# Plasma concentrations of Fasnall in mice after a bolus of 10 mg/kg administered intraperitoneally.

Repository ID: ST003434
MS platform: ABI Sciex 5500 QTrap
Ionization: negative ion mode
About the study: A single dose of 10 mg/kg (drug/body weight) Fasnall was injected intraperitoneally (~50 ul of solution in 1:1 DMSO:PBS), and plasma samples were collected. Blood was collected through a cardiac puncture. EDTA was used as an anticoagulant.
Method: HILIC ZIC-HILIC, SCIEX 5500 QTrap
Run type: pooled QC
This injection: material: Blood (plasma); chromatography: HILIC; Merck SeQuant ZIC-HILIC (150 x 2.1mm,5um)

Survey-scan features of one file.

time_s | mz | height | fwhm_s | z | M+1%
82 | 255.230 | 3.7e4 | 50 | - | -
83 | 93.035 | 7.2e3 | 11 | - | -
83 | 253.217 | 2.2e3 | 15 | - | -
85 | 195.045 | 4.7e3 | 8 | - | -
88 | 227.202 | 5.7e3 | 28 | - | -
90 | 143.108 | 5.0e4 | 12 | - | -
102 | 93.035 | 7.1e5 | 9 | - | -
102 | 195.045 | 5.7e5 | 9 | - | -
102 | 269.249 | 7.7e3 | 9 | - | -
148 | 227.202 | 4.2e3 | 36 | - | -
158 | 88.052 | 1.9e5 | 10 | - | -
158 | 87.009 | 1.9e4 | 14 | - | -
160 | 73.030 | 2.6e4 | 98 | - | -
184 | 71.014 | 3.0e2 | 12 | - | -
186 | 87.009 | 2.1e4 | 16 | - | -
204 | 59.014 | 5.9e5 | 75 | - | -
204 | 59.015 | 7.8e4 | 75 | - | -
206 | 62.033 | 4.3e6 | 75 | - | -
208 | 44.998 | 1.3e6 | 120 | - | -
226 | 147.045 | 8.9e5 | 16 | - | -
317 | 87.009 | 8.2e2 | 10 | - | -
328 | 120.012 | 9.6e3 | 16 | - | -
342 | 78.960 | 1.2e2 | 28 | - | -
344 | 99.009 | 1.2e3 | 20 | - | -
364 | 87.009 | 1.8e3 | 26 | - | -
369 | 120.012 | 1.7e4 | 30 | - | -
378 | 102.056 | 1.3e6 | 10 | - | -
378 | 128.035 | 2.6e5 | 10 | - | -
387 | 79.957 | 2.6e3 | 10 | - | -
394 | 88.040 | 5.2e5 | 14 | - | -
394 | 115.004 | 1.5e5 | 12 | - | -
400 | 115.004 | 3.9e4 | 11 | - | -
402 | 120.012 | 5.2e3 | 5 | - | -
406 | 73.033 | 8.5e3 | 20 | - | -
406 | 71.014 | 5.4e3 | 15 | - | -
406 | 99.009 | 1.4e3 | 27 | - | -
409 | 78.960 | 2.3e2 | 11 | - | -
428 | 120.012 | 3.2e5 | 9 | - | -
432 | 74.007 | 9.7e4 | 15 | - | -
434 | 120.012 | 3.1e5 | 9 | - | -
450 | 120.012 | 4.7e4 | 7 | - | -
467 | 120.012 | 2.1e4 | 25 | - | -
486 | 71.014 | 5.9e3 | 17 | - | -
488 | 173.009 | 1.9e3 | 32 | - | -
490 | 115.004 | 1.5e4 | 57 | - | -
496 | 111.009 | 1.3e4 | 7 | - | -
503 | 71.014 | 5.9e3 | 19 | - | -
509 | 111.009 | 1.7e4 | 8 | - | -
